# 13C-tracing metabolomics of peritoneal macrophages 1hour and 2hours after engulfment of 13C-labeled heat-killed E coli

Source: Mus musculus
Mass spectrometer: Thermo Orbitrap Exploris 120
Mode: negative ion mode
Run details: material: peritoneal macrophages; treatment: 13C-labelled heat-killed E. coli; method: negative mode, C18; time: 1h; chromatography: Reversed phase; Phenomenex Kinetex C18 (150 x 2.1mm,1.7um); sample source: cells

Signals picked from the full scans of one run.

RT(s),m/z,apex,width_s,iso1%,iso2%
127,240.077,1.0e5,5,-,-
127,87.801,9.1e4,6,-,-
127,479.118,3.8e5,6,-,-
127,761.516,2.2e5,5,-,-
127,253.181,1.7e5,4,-,-
127,779.563,1.4e5,9,-,-
127,409.271,1.1e5,6,-,-
127,80.002,1.0e5,2,-,-
127,357.247,3.4e5,15,-,-
127,790.539,1.7e5,4,-,-
127,371.084,1.5e5,2,-,-
127,749.532,1.5e5,5,-,-
127,795.552,1.4e5,2,-,-
127,526.314,1.1e5,2,-,-
128,257.212,7.4e5,2,-,-
128,194.082,3.2e5,1,-,-
128,372.138,1.7e5,5,-,-
128,341.091,1.5e5,9,-,-
128,447.245,1.0e5,2,-,-
128,455.268,4.1e5,10,-,-
128,359.263,1.8e5,6,-,-
128,384.177,1.8e5,7,-,-
128,305.209,1.5e5,2,-,-
128,327.218,1.3e5,3,-,-
128,373.135,1.1e5,3,-,-
128,467.275,9.9e4,2,-,-
128,469.293,3.4e5,6,-,-
128,339.236,2.7e5,9,-,-
128,783.501,1.7e5,2,-,-
128,467.232,5.8e5,19,-,-
128,524.278,4.5e5,3,-,-
128,253.145,2.6e5,1,-,-
128,375.314,2.1e5,10,-,-
128,385.171,1.8e5,4,-,-
128,289.087,1.1e5,1,-,-
129,405.304,6.1e5,14,-,-
129,545.264,2.1e5,10,-,-
129,361.242,1.8e5,8,-,-
129,341.181,1.4e5,2,-,-
129,421.299,1.4e5,2,-,-
129,248.080,1.4e5,2,-,-
129,421.156,1.3e5,2,-,-
129,375.268,1.2e5,2,-,-
129,68.996,1.1e5,2,-,-
129,445.138,9.8e4,2,-,-
129,450.297,4.9e5,5,-,-
129,413.197,2.9e5,3,-,-
129,461.349,2.8e5,6,-,-
129,348.266,2.3e5,5,-,-
129,734.498,2.1e5,8,-,-
129,413.174,1.6e5,2,-,-
129,828.568,9.8e4,3,-,-
129,120.032,4.9e5,34,-,-
129,731.569,4.6e5,1,46,-
129,417.268,4.2e5,11,-,-
129,378.301,2.2e5,5,-,-
129,746.513,2.1e5,14,-,-
129,65.275,2.0e5,1,-,-
129,847.647,1.7e5,4,-,-
129,641.572,1.2e5,4,-,-
130,243.197,6.6e5,2,-,-
130,426.877,5.9e5,1,-,-
130,83.050,3.5e5,2,-,-
130,432.868,3.2e5,2,-,-
130,474.879,3.0e5,2,-,-
130,464.851,2.9e5,1,-,-
130,665.449,2.8e5,2,-,-
130,826.597,2.6e5,1,-,-
130,490.892,2.4e5,2,-,-
130,316.908,2.3e5,2,-,-
130,488.895,2.3e5,1,-,-
130,423.145,2.2e5,12,-,-
130,407.283,2.0e5,9,-,-
130,466.848,1.9e5,2,-,-
130,513.238,1.9e5,4,-,-
130,199.170,1.9e5,6,-,-
130,76.300,1.0e5,1,-,-
130,225.150,6.4e5,3,-,-
130,318.905,3.2e5,2,-,-
130,390.329,3.0e5,6,-,-
130,385.154,2.0e5,4,-,-
130,433.262,1.7e5,2,-,-
130,368.226,1.1e5,3,-,-
130,387.294,2.9e5,10,-,-
130,678.451,2.2e5,12,-,-
130,427.201,1.3e5,7,-,-
130,91.022,4.0e5,2,-,-
130,183.139,3.3e5,2,-,-
130,772.528,2.0e5,8,-,-
130,734.534,1.8e5,5,-,-
130,613.403,1.8e5,6,-,-
130,444.198,1.6e5,9,-,-
130,589.468,1.1e5,4,-,-
131,509.261,6.5e5,11,-,-
131,602.347,6.4e5,1,-,-
131,362.282,5.9e5,11,-,-
131,412.173,5.4e5,9,-,-
131,353.207,5.4e5,11,-,-
131,314.078,3.9e5,2,-,-
131,297.047,3.6e5,1,-,-
131,93.824,2.5e5,3,-,-
131,284.268,2.4e5,11,-,-
131,578.302,2.4e5,3,-,-
131,867.595,1.5e5,1,-,-
131,307.201,5.6e5,12,-,-
131,381.195,4.6e5,14,-,-
131,452.294,3.4e5,5,-,-
131,390.276,3.1e5,3,-,-
131,645.531,3.0e5,3,55,-
131,479.320,2.7e5,1,-,-
131,377.273,2.3e5,13,-,-
131,537.310,2.3e5,1,-,-
131,795.550,1.9e5,2,-,-
131,501.220,1.9e5,4,-,-
131,495.300,1.4e5,11,-,-
131,653.459,1.2e5,2,-,-
131,251.096,1.1e5,1,-,-
131,412.170,5.9e5,14,-,-
131,308.198,4.1e5,5,-,-
131,313.181,3.8e5,2,-,-
131,611.037,3.4e5,2,-,-
131,505.375,2.7e5,4,-,-
131,421.299,2.5e5,4,-,-
131,487.419,2.0e5,2,-,-
131,526.294,1.9e5,2,-,-
131,475.382,1.9e5,5,-,-
131,427.190,1.7e5,7,-,-
131,435.164,1.5e5,5,-,-
131,439.183,1.4e5,5,-,-
131,165.019,1.2e5,5,-,-
131,121.016,1.1e5,3,-,-
131,839.487,4.8e5,2,55,-
131,654.360,3.8e5,4,25,-
131,476.278,2.7e5,3,-,-
131,579.412,2.6e5,2,-,-
131,325.239,1.4e5,1,-,-
132,597.368,4.8e5,12,-,-
132,536.406,3.4e5,5,-,-
132,406.307,2.3e5,8,-,-
132,522.222,2.1e5,3,-,-
132,468.233,2.0e5,8,-,-
132,281.249,1.9e5,12,-,-
132,115.040,1.9e5,6,-,-
132,846.620,1.7e5,6,-,-
132,97.328,8.0e5,18,-,-
132,450.297,7.3e5,6,-,-
132,762.585,7.0e5,20,31,-
132,779.590,6.0e5,6,50,-
132,611.384,5.1e5,11,-,-
132,547.422,5.0e5,8,-,-
132,114.934,4.4e5,5,-,-
132,93.824,2.9e5,3,-,-
132,503.163,2.8e5,5,-,-
132,345.283,2.6e5,4,-,-
132,816.531,2.5e5,4,-,-
132,852.613,2.3e5,3,-,-
132,864.575,2.3e5,7,-,-
132,525.311,2.2e5,8,-,-
132,794.547,2.1e5,8,-,-
132,773.634,1.9e5,12,-,-
132,367.223,8.0e5,10,-,-
132,687.579,7.1e5,14,-,-
132,221.121,7.0e5,3,-,-
132,815.487,6.3e5,1,58,-
132,413.166,5.1e5,11,-,-
132,593.390,2.1e5,6,-,-
132,439.256,2.0e5,16,-,-
132,289.165,1.7e5,3,-,-
132,91.305,1.4e5,9,-,-
132,100.934,1.3e5,5,-,-
132,363.282,1.0e5,2,-,-
133,403.325,6.1e5,13,-,-
133,590.446,3.9e5,2,-,-
133,354.203,3.3e5,4,-,-
133,331.284,2.9e5,4,-,-
133,793.579,2.7e5,6,-,-
133,785.670,2.5e5,4,-,-
133,528.274,2.5e5,2,-,-
133,160.038,1.7e5,3,-,-
133,343.228,1.6e5,3,-,-
133,242.176,1.3e5,6,-,-
133,96.168,7.0e5,2,-,-
133,653.358,5.8e5,11,-,-
133,96.279,3.5e5,1,-,-
133,295.228,2.1e5,2,-,-
133,768.548,1.6e5,3,-,-
133,237.098,1.5e5,3,-,-
133,427.182,6.5e5,10,-,-
133,510.263,2.4e5,9,-,-
133,283.228,2.2e5,3,-,-
133,160.936,2.1e5,6,-,-
133,392.318,6.8e5,13,-,-
133,343.267,4.4e5,11,-,-
133,307.205,2.8e5,5,-,-
133,598.371,2.5e5,5,-,-
133,613.560,2.5e5,15,-,-
133,138.890,1.7e5,5,-,-
134,408.269,5.5e5,10,-,-
134,580.360,3.8e5,9,-,-
134,612.386,3.1e5,6,-,-
